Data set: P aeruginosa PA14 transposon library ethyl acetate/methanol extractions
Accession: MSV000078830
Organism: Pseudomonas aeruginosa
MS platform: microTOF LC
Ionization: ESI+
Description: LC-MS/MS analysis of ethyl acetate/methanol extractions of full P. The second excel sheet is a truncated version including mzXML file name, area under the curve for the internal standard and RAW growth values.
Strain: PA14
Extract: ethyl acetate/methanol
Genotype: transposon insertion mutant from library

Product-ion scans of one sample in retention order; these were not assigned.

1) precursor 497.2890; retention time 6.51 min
[136.1189,84%];
[145.0966,69%];
[151.0530,69%];
[188.1607,78%];
[200.1762,94%];
[213.0100,78%];
[285.2336,63%];
[288.2774,59%];
[329.1781,97%];
[366.1993,59%];
[414.3279,75%];
[421.3113,63%];
[441.2021,100%];
[452.2381,63%];
[459.2185,81%];
[459.3551,63%];
[462.2010,66%];
[479.5029,69%];
[480.3407,69%];
[494.4828,72%];
[495.3254,75%]

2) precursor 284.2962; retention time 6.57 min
[74.0636,8%];
[79.0542,9%];
[92.9816,5%];
[107.0537,6%];
[120.0481,7%];
[130.0824,9%];
[146.0583,18%];
[147.0614,7%];
[153.0734,7%];
[155.0672,10%];
[158.1541,7%];
[163.1466,5%];
[172.0745,8%];
[175.0614,14%];
[177.0683,11%];
[181.0771,8%];
[184.0743,6%];
[185.1048,6%];
[186.0545,41%];
[188.0713,10%];
[201.1971,9%];
[203.0912,8%];
[211.1355,7%];
[214.0817,5%];
[220.1204,9%];
[223.1189,8%];
[226.0960,47%];
[227.1000,12%];
[244.1879,5%];
[248.9520,13%];
[257.0524,10%];
[265.2514,7%];
[282.1532,7%];
[284.2948,100%]

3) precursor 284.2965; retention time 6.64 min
[68.0582,5%];
[88.0699,10%];
[91.0556,5%];
[102.0938,6%];
[104.0480,7%];
[105.0712,5%];
[107.0470,6%];
[117.1122,7%];
[121.0698,7%];
[123.0857,6%];
[130.0677,7%];
[142.1256,7%];
[147.0613,19%];
[149.1324,5%];
[150.9358,7%];
[158.1459,7%];
[172.0827,6%];
[174.0532,14%];
[175.0553,22%];
[182.0819,6%];
[186.0530,55%];
[188.0667,6%];
[198.0988,5%];
[200.0684,5%];
[202.0840,5%];
[208.0809,7%];
[212.1182,5%];
[226.1007,30%];
[227.0874,6%];
[239.1146,6%];
[247.2450,5%];
[253.1125,5%];
[267.1334,5%];
[268.1449,6%];
[282.1550,16%];
[284.2953,100%]

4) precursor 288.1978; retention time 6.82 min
[118.0691,10%];
[120.9645,12%];
[126.9678,12%];
[134.0521,8%];
[146.0596,14%];
[147.0656,20%];
[148.0755,8%];
[159.0689,7%];
[172.0779,10%];
[174.1035,6%];
[175.0600,86%];
[176.0607,22%];
[183.0549,9%];
[186.0551,65%];
[187.0598,17%];
[188.0667,46%];
[189.0770,15%];
[190.0845,5%];
[198.2153,7%];
[201.0793,6%];
[202.0928,17%];
[203.0908,9%];
[214.0813,9%];
[229.1956,6%];
[285.9448,13%];
[286.1763,100%]

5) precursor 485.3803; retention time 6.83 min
[119.0861,7%];
[124.1042,6%];
[169.0359,8%];
[213.1684,7%];
[247.2147,6%];
[329.1668,9%];
[340.2681,10%];
[358.3142,7%];
[402.2477,7%];
[485.3783,100%]

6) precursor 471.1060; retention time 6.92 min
[101.0597,5%];
[116.0530,24%];
[135.1171,6%];
[172.1151,100%];
[173.1197,17%];
[174.1180,5%];
[200.0596,4%];
[201.1971,8%];
[208.0811,4%];
[241.9817,4%];
[247.1250,6%];
[250.1704,5%];
[286.0447,6%];
[301.1346,5%];
[303.1955,5%];
[307.1036,4%];
[352.4032,4%];
[368.3503,5%];
[427.2993,7%];
[465.7445,5%];
[468.4409,5%];
[469.3232,7%]

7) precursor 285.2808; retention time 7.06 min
[88.0759,11%];
[146.0590,46%];
[147.0656,23%];
[153.1285,9%];
[162.0574,7%];
[175.0623,66%];
[176.0681,10%];
[186.0539,100%];
[187.0610,16%];
[188.0690,31%];
[189.0714,11%];
[190.0895,8%];
[197.0864,11%];
[198.0899,7%];
[199.1049,7%];
[200.0721,8%];
[201.0794,11%];
[202.0771,14%];
[204.1643,10%];
[212.1461,7%];
[261.9087,11%];
[273.1467,8%]

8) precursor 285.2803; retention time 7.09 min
[121.0978,13%];
[147.0690,22%];
[159.0648,35%];
[160.0351,12%];
[162.0492,14%];
[164.0350,21%];
[174.0528,18%];
[175.0634,70%];
[175.2071,10%];
[176.0719,18%];
[184.0745,32%];
[186.0554,100%];
[187.0522,14%];
[187.2266,20%];
[188.0672,56%];
[189.0714,35%];
[190.0894,14%];
[192.0630,13%];
[200.0684,44%];
[201.0765,30%];
[202.0868,35%];
[215.0992,13%];
[248.9316,10%];
[258.1468,14%]

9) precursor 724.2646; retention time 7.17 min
[74.0636,2%];
[111.0672,2%];
[223.0486,3%];
[231.0814,3%];
[263.0861,4%];
[279.1132,4%];
[280.1225,3%];
[311.0255,2%];
[333.0323,10%];
[334.0313,4%];
[340.2686,2%];
[349.0516,4%];
[359.0479,9%];
[361.0453,3%];
[399.0706,9%];
[415.1038,8%];
[417.1139,4%];
[419.1036,2%];
[433.1219,6%];
[477.0506,2%];
[493.1617,3%];
[506.4473,3%];
[587.2389,2%];
[590.5026,2%];
[627.1719,6%];
[628.1492,2%];
[667.2001,17%];
[668.1981,8%];
[669.1960,5%];
[683.2306,100%];
[684.2368,35%];
[685.2314,44%];
[686.2379,11%];
[696.7499,3%];
[708.2038,2%];
[722.4897,2%]

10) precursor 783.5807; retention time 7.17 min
[301.1413,7%];
[393.2961,100%];
[394.3036,17%];
[413.2633,78%];
[414.2673,22%];
[415.2758,5%]

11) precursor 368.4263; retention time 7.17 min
[93.0676,5%];
[170.9892,7%];
[214.1376,7%];
[215.1555,4%];
[248.9720,6%];
[254.1379,6%];
[295.1036,5%];
[324.3396,13%];
[368.4247,100%]

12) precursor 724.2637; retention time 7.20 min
[212.1644,2%];
[223.0586,4%];
[226.9526,3%];
[241.1886,3%];
[242.1993,3%];
[263.0753,4%];
[288.1939,2%];
[315.0284,2%];
[319.1484,2%];
[333.0319,4%];
[335.0443,3%];
[337.1567,2%];
[359.0463,13%];
[361.0505,2%];
[369.0593,3%];
[377.0536,2%];
[381.0649,3%];
[399.0800,4%];
[415.1122,6%];
[417.0965,4%];
[433.1164,3%];
[434.1392,2%];
[525.1488,2%];
[549.1951,2%];
[605.2814,2%];
[627.1611,5%];
[628.1511,3%];
[629.1550,2%];
[651.1638,4%];
[667.1976,12%];
[668.1981,9%];
[669.2056,10%];
[683.2304,100%];
[684.2307,24%];
[685.2277,49%];
[686.2249,5%]

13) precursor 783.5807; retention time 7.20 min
[301.1387,4%];
[393.2959,100%];
[394.2997,21%];
[413.2638,64%];
[414.2690,13%]

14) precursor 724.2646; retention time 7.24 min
[111.1141,8%];
[231.1005,10%];
[236.9509,9%];
[241.1886,13%];
[260.1646,17%];
[279.1194,9%];
[286.1840,15%];
[288.2019,11%];
[293.2010,8%];
[309.2738,9%];
[314.2079,8%];
[321.3271,8%];
[330.2010,12%];
[333.0274,10%];
[337.1594,10%];
[339.3398,11%];
[341.1387,10%];
[344.2656,10%];
[361.0219,9%];
[383.3325,38%];
[385.3523,15%];
[386.3264,13%];
[387.3240,11%];
[398.1036,10%];
[417.1049,9%];
[431.2008,9%];
[479.0707,9%];
[510.3989,9%];
[611.1240,8%];
[667.1946,16%];
[669.1955,8%];
[683.2250,100%];
[684.2310,23%];
[685.2310,39%];
[685.4316,9%];
[705.5082,8%]

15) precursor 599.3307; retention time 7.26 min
[133.0873,1%];
[184.0656,1%];
[186.0512,1%];
[190.1335,1%];
[195.0605,1%];
[221.1428,1%];
[230.1522,1%];
[230.9846,1%];
[235.0516,1%];
[251.1694,1%];
[255.2161,1%];
[258.1469,2%];
[260.1653,20%];
[261.1710,4%];
[261.8159,1%];
[262.1892,1%];
[286.1762,2%];
[288.1915,1%];
[308.1768,1%];
[309.7229,1%];
[312.0605,1%];
[316.6714,1%];
[317.1821,1%];
[341.1777,1%];
[350.4196,1%];
[383.2137,1%];
[385.2253,1%];
[411.1692,2%];
[419.7699,1%];
[427.4179,1%];
[479.2528,1%];
[486.2692,1%];
[550.3345,1%];
[597.2935,1%];
[597.4389,1%];
[599.3253,100%]

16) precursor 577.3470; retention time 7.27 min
[103.0547,6%];
[108.0783,6%];
[111.0403,8%];
[183.0293,5%];
[185.1134,6%];
[229.0608,6%];
[259.0514,11%];
[276.0471,6%];
[277.0735,6%];
[300.2171,5%];
[307.1035,7%];
[315.1128,24%];
[316.1046,9%];
[331.1281,6%];
[337.1099,12%];
[353.0927,9%];
[354.1012,5%];
[371.1725,6%];
[372.1645,6%];
[393.1577,34%];
[394.1590,10%];
[409.1519,30%];
[410.1616,10%];
[449.2249,62%];
[450.2190,16%];
[463.0247,5%];
[465.2237,100%];
[466.2134,27%];
[467.2503,10%];
[505.2827,64%];
[506.2900,11%];
[521.2724,33%];
[522.2863,12%];
[551.0226,6%];
[556.4221,6%];
[575.4252,6%]

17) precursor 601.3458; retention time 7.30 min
[261.1695,1%];
[309.1183,1%];
[563.2715,2%];
[599.3243,53%];
[601.3409,100%]

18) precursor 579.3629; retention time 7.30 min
[116.0524,5%];
[202.1656,6%];
[215.9883,5%];
[259.0489,5%];
[260.0552,5%];
[293.1904,9%];
[309.3303,4%];
[311.6665,5%];
[314.2374,5%];
[315.1125,10%];
[315.2122,5%];
[316.1107,5%];
[337.0901,17%];
[338.0968,14%];
[339.1055,5%];
[353.0853,8%];
[363.2664,5%];
[371.1796,14%];
[372.1586,5%];
[373.1980,6%];
[387.3334,5%];
[393.1568,58%];
[394.1562,25%];
[409.1518,10%];
[449.2216,100%];
[450.2289,24%];
[451.2263,6%];
[465.2112,15%];
[466.2231,12%];
[505.2824,89%];
[506.2940,33%];
[507.2823,10%];
[522.2748,13%];
[555.0396,5%];
[561.3494,6%];
[579.3691,8%]

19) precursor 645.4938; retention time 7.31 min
[233.2277,2%];
[260.1654,8%];
[274.1755,2%];
[311.2840,2%];
[601.3403,100%];
[602.3434,62%];
[603.3414,15%];
[604.3456,6%];
[605.3556,2%];
[645.5000,8%]

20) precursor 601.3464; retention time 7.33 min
[116.0729,1%];
[183.0895,1%];
[197.1131,1%];
[197.9821,1%];
[203.0636,1%];
[229.1281,1%];
[235.0513,2%];
[249.1528,1%];
[260.1681,1%];
[262.1664,1%];
[270.1735,1%];
[279.1522,1%];
[288.1912,1%];
[304.1391,1%];
[326.3397,1%];
[328.1731,2%];
[329.1785,1%];
[366.2364,1%];
[395.1613,1%];
[421.1941,1%];
[425.2065,1%];
[431.9229,1%];
[454.4101,1%];
[465.3037,1%];
[505.2999,1%];
[506.2890,2%];
[514.3235,1%];
[535.3942,1%];
[539.4873,1%];
[557.4595,1%];
[561.4094,1%];
[577.4556,1%];
[584.3380,1%];
[599.0671,1%];
[599.3245,13%];
[601.3409,100%]

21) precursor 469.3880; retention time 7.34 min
[69.0714,3%];
[116.0523,8%];
[160.1157,3%];
[172.1139,29%];
[175.0621,5%];
[202.9910,4%];
[257.3178,3%];
[270.2363,7%];
[281.0404,3%];
[344.1830,4%];
[407.3390,3%];
[409.3416,6%];
[427.3780,3%];
[429.3130,9%];
[430.3215,3%];
[431.3270,3%];
[432.1481,3%];
[445.2983,3%];
[447.3316,3%];
[466.3217,5%];
[466.4495,4%];
[467.3842,6%];
[469.3836,100%]

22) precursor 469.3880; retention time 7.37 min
[116.0523,9%];
[123.1122,3%];
[148.1066,3%];
[172.1153,16%];
[173.1162,3%];
[210.1640,4%];
[255.1040,3%];
[267.0501,3%];
[270.2436,4%];
[270.3337,3%];
[288.1913,3%];
[312.0829,4%];
[363.2784,3%];
[370.2730,3%];
[377.2353,4%];
[393.2480,3%];
[397.3159,4%];
[427.2991,2%];
[429.3140,5%];
[439.3064,3%];
[439.9880,2%];
[466.4053,2%];
[466.5278,2%];
[467.3069,3%];
[469.3831,100%]

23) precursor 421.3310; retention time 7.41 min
[98.0579,33%];
[119.0862,19%];
[123.1147,36%];
[125.9787,20%];
[144.0852,24%];
[149.0199,68%];
[151.0220,33%];
[156.0926,32%];
[163.1259,35%];
[177.1615,19%];
[227.1450,19%];
[295.2020,19%];
[315.3229,25%];
[348.3701,19%];
[365.2229,23%];
[374.3069,26%];
[378.2387,24%];
[393.2733,23%];
[402.3631,28%];
[407.2983,100%];
[408.3016,37%];
[414.6920,19%];
[418.3083,22%];
[419.3187,69%];
[421.3269,92%]

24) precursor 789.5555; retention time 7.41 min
[129.9878,11%];
[161.1013,12%];
[189.0802,13%];
[190.0894,10%];
[215.0649,19%];
[219.0623,10%];
[233.0816,28%];
[235.0939,17%];
[251.2298,13%];
[252.0994,10%];
[260.1639,27%];
[261.1664,19%];
[277.1432,11%];
[277.2812,11%];
[279.0825,31%];
[280.1970,10%];
[292.1544,15%];
[297.1047,37%];
[380.2123,13%];
[393.1469,12%];
[451.1958,13%];
[464.2321,11%];
[505.2657,13%];
[510.3274,12%];
[530.5385,11%];
[562.3313,15%];
[600.3787,11%];
[617.3957,16%];
[619.4255,12%];
[677.4281,12%];
[729.5205,21%];
[730.5345,11%];
[731.5292,10%];
[785.6260,12%];
[786.5849,38%];
[789.5491,100%]

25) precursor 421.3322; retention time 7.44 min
[119.0516,25%];
[146.9765,25%];
[149.0234,100%];
[161.1339,17%];
[172.1163,18%];
[234.1243,24%];
[274.2859,17%];
[304.1396,22%];
[308.1546,21%];
[337.2772,20%];
[365.2368,16%];
[371.3536,17%];
[383.1516,17%];
[391.2590,17%];
[393.2918,29%];
[401.3159,23%];
[405.3353,17%];
[407.3003,36%];
[408.2852,31%];
[417.0712,19%];
[418.3740,17%];
[419.2202,13%];
[419.3369,35%]

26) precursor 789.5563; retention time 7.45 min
[171.0893,7%];
[173.0542,7%];
[189.0921,14%];
[201.1158,7%];
[207.1006,13%];
[219.0815,7%];
[227.1548,10%];
[235.0956,9%];
[251.1007,19%];
[252.0944,9%];
[258.1471,8%];
[261.0722,6%];
[279.0842,51%];
[280.0907,7%];
[286.1834,16%];
[297.0977,26%];
[306.2108,9%];
[314.2038,8%];
[317.1692,7%];
[345.2487,7%];
[353.1575,8%];
[474.2429,8%];
[505.2879,10%];
[527.4458,8%];
[565.2984,7%];
[617.3978,14%];
[619.3940,7%];
[677.4573,7%];
[678.4491,6%];
[686.9093,6%];
[691.4942,7%];
[729.5404,10%];
[747.1453,7%];
[786.5994,12%];
[787.5645,15%];
[789.5486,100%]

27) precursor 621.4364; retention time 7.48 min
[122.0961,4%];
[226.2624,3%];
[239.1840,4%];
[258.1472,4%];
[283.2680,5%];
[339.1999,4%];
[343.2148,3%];
[349.2397,4%];
[353.2217,3%];
[379.2690,3%];
[393.1508,5%];
[421.2903,4%];
[433.3557,4%];
[446.3087,3%];
[448.2094,3%];
[449.2365,8%];
[450.2223,3%];
[471.1666,3%];
[495.2767,5%];
[505.2846,7%];
[515.3226,3%];
[561.3565,6%];
[573.4509,3%];
[583.3323,36%];
[584.2215,3%];
[584.3317,10%];
[618.7161,2%];
[618.8394,4%];
[619.3964,8%];
[621.4316,100%]

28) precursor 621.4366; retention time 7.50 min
[152.1369,5%];
[158.9571,6%];
[213.1414,5%];
[226.1287,3%];
[242.9550,4%];
[253.1743,4%];
[271.1603,3%];
[292.2971,4%];
[295.1587,3%];
[327.2629,4%];
[340.3402,4%];
[369.1591,4%];
[371.1703,4%];
[378.2401,5%];
[393.1483,4%];
[403.2217,4%];
[408.3834,4%];
[409.1566,4%];
[409.2856,3%];
[419.2490,4%];
[445.1791,4%];
[449.2258,8%];
[456.3298,3%];
[495.2973,11%];
[496.3014,3%];
[498.3768,4%];
[505.2952,3%];
[507.3674,3%];
[573.3575,5%];
[574.3529,4%];
[583.3312,10%];
[618.4125,5%];
[618.9039,4%];
[619.3622,6%];
[619.5278,5%];
[621.4332,100%]

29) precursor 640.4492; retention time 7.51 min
[108.0786,7%];
[124.0862,11%];
[219.0631,7%];
[255.1558,14%];
[255.2373,18%];
[260.1589,10%];
[261.1056,8%];
[279.2066,7%];
[283.2578,32%];
[285.1383,8%];
[311.2905,14%];
[336.2019,7%];
[363.1716,6%];
[399.3655,6%];
[412.3345,6%];
[419.3273,7%];
[462.3954,7%];
[555.4620,7%];
[560.4305,6%];
[599.3479,12%];
[600.3245,18%];
[602.2095,8%];
[617.8261,7%];
[636.6234,7%];
[637.4026,6%];
[637.5697,8%];
[638.7712,9%];
[640.4513,100%]

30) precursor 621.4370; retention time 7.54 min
[140.1421,6%];
[159.1097,5%];
[258.1476,5%];
[260.1587,5%];
[286.1987,5%];
[287.1868,4%];
[288.1814,4%];
[291.1212,7%];
[328.2436,5%];
[349.2401,5%];
[353.1581,5%];
[384.3635,4%];
[385.3388,6%];
[397.3680,4%];
[397.9272,5%];
[418.4399,5%];
[464.3297,4%];
[495.2735,7%];
[515.3088,4%];
[535.3223,4%];
[551.4579,5%];
[561.3057,8%];
[573.3753,4%];
[581.1703,6%];
[618.4179,5%];
[619.3730,10%];
[619.9029,4%];
[621.4326,100%]

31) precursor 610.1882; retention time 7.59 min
[149.0459,58%];
[167.0571,24%];
[221.0831,38%];
[225.0419,10%];
[239.0996,31%];
[255.2368,10%];
[266.9925,13%];
[267.1027,12%];
[268.9811,9%];
[281.0489,24%];
[282.0571,14%];
[283.0428,23%];
[285.0090,41%];
[285.9995,9%];
[294.1849,14%];
[299.0571,29%];
[300.0519,11%];
[301.0623,11%];
[303.0293,11%];
[340.9984,8%];
[343.0195,13%];
[344.9830,9%];
[345.9955,15%];
[355.0669,100%];
[356.0654,35%];
[357.0744,13%];
[358.0619,9%];
[406.2986,8%];
[416.0178,11%];
[418.0354,11%];
[418.9929,9%];
[420.9727,9%];
[505.3155,9%];
[606.3921,21%];
[607.3970,19%];
[608.3714,12%]

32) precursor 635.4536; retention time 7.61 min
[89.0598,2%];
[111.0405,2%];
[147.0613,2%];
[260.1687,1%];
[260.3230,1%];
[296.1890,1%];
[321.1681,2%];
[331.0786,2%];
[341.1750,2%];
[363.2591,2%];
[372.3371,1%];
[379.2690,1%];
[382.2665,2%];
[439.3741,2%];
[479.3372,1%];
[509.3055,7%];
[510.3207,1%];
[511.3512,2%];
[538.2900,1%];
[539.3405,2%];
[562.4532,2%];
[563.3909,1%];
[591.5105,1%];
[632.1230,2%];
[633.4710,1%];
[635.4495,100%]

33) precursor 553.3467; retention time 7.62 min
[196.1751,5%];
[199.0872,4%];
[203.1367,4%];
[229.1576,4%];
[243.1633,3%];
[260.1584,5%];
[261.2596,6%];
[270.2160,3%];
[286.1827,8%];
[288.1919,10%];
[289.1991,3%];
[298.3489,12%];
[314.1927,3%];
[419.4179,4%];
[425.3784,3%];
[441.2119,24%];
[455.3628,3%];
[460.3683,5%];
[474.7152,3%];
[478.6954,4%];
[497.2753,55%];
[498.2786,9%];
[499.2844,4%];
[514.4548,3%];
[515.2792,3%];
[516.2781,3%];
[522.5245,6%];
[536.3250,4%];
[550.4242,3%];
[550.6272,100%];
[551.2375,3%];
[551.6290,52%]

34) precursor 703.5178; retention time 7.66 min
[122.0959,28%];
[149.1012,24%];
[162.1304,24%];
[181.0855,24%];
[195.1672,29%];
[199.0959,24%];
[199.1588,25%];
[207.0707,44%];
[233.0816,31%];
[245.1148,59%];
[258.1468,36%];
[260.1672,21%];
[261.1664,24%];
[276.1678,22%];
[286.1837,29%];
[287.1859,20%];
[288.1913,41%];
[322.1596,65%];
[327.0772,24%];
[340.3624,21%];
[350.1710,35%];
[351.1714,23%];
[363.2055,21%];
[434.2834,79%];
[447.3453,27%];
[461.2430,23%];
[463.2925,23%];
[479.2543,100%];
[480.2686,29%];
[591.3933,85%];
[592.4088,21%];
[593.4005,19%];
[600.4254,22%];
[646.3141,25%];
[655.3388,28%];
[701.5209,56%]

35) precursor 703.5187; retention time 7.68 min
[139.1474,5%];
[188.0648,3%];
[190.1245,3%];
[227.1257,6%];
[228.1065,5%];
[250.1297,3%];
[253.0718,5%];
[258.1569,7%];
[260.1630,8%];
[274.1799,3%];
[282.2385,4%];
[286.1420,3%];
[287.1966,4%];
[288.1978,6%];
[322.1645,10%];
[323.1695,4%];
[332.1573,3%];
[350.1562,3%];
[367.1274,8%];
[368.1418,3%];
[369.1331,4%];
[405.2064,4%];
[429.3700,6%];
[477.3008,3%];
[479.2481,13%];
[480.2636,3%];
[518.3210,4%];
[535.3057,4%];
[538.4071,3%];
[543.4474,3%];
[590.2852,3%];
[591.3793,19%];
[592.3893,5%];
[701.5331,4%];
[703.5084,100%]

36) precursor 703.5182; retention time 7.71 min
[109.1079,6%];
[177.1109,7%];
[191.1235,7%];
[207.1719,6%];
[217.1236,6%];
[254.0772,6%];
[260.1584,14%];
[286.1474,6%];
[287.2404,8%];
[288.2567,5%];
[289.1990,9%];
[304.1731,6%];
[322.1740,6%];
[323.1587,7%];
[368.3260,6%];
[391.2919,6%];
[435.2951,7%];
[447.0226,8%];
[479.2644,15%];
[480.2600,4%];
[481.2971,5%];
[497.3233,9%];
[501.4541,6%];
[502.5109,5%];
[535.3068,5%];
[537.3950,5%];
[590.2484,5%];
[591.3879,37%];
[592.3943,14%];
[593.3876,6%];
[595.6256,6%];
[607.3812,6%];
[645.3685,6%];
[684.5728,5%];
[701.5255,17%];
[703.5134,100%]

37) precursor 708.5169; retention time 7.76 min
[215.1277,9%];
[231.1108,7%];
[364.1664,6%];
[383.1320,16%];
[384.1416,4%];
[401.1561,8%];
[407.1984,8%];
[419.2220,6%];
[425.2600,5%];
[439.2039,30%];
[440.2047,20%];
[494.3428,5%];
[495.2681,100%];
[496.2660,11%];
[497.2776,7%];
[508.4437,6%];
[551.3248,56%];
[552.3246,24%];
[559.3585,4%];
[560.2483,7%];
[594.0555,5%];
[607.3925,80%];
[608.3972,32%];
[609.3955,12%];
[651.1207,8%];
[663.4545,37%];
[664.4655,10%];
[665.4299,7%];
[687.0934,12%];
[687.4944,7%];
[705.4899,8%];
[706.4639,11%]

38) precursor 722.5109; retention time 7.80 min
[327.0774,5%];
[383.1356,3%];
[425.9564,4%];
[439.1921,29%];
[440.2156,5%];
[468.3477,3%];
[495.2651,25%];
[496.2666,14%];
[497.2751,3%];
[551.3262,32%];
[552.3367,10%];
[553.3891,4%];
[554.3676,3%];
[607.3899,29%];
[608.3857,14%];
[609.3947,4%];
[663.4485,9%];
[664.4757,5%];
[665.4948,3%];
[675.4138,4%];
[685.4355,100%];
[686.4217,11%];
[703.4379,2%];
[719.4945,3%]

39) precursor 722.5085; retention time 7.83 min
[232.0519,4%];
[363.1750,5%];
[383.1354,18%];
[439.1992,55%];
[440.1806,6%];
[495.2610,45%];
[496.2762,8%];
[497.2588,5%];
[551.3275,38%];
[552.3481,10%];
[553.3303,6%];
[607.3890,44%];
[608.4139,14%];
[609.3743,7%];
[659.0334,8%];
[663.4585,24%];
[664.4501,12%];
[685.4394,100%];
[686.4534,10%];
[719.4789,4%]

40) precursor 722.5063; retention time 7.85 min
[307.1034,8%];
[327.0733,6%];
[383.1325,11%];
[383.2340,7%];
[384.1501,5%];
[439.1940,27%];
[440.2021,5%];
[495.2597,52%];
[496.2615,36%];
[497.2587,5%];
[551.3273,57%];
[552.3339,21%];
[553.2805,5%];
[607.3856,39%];
[608.3995,20%];
[609.3699,13%];
[630.1795,6%];
[663.4619,26%];
[664.4537,10%];
[684.1050,5%];
[685.4388,100%];
[686.4362,10%];
[703.4525,3%]
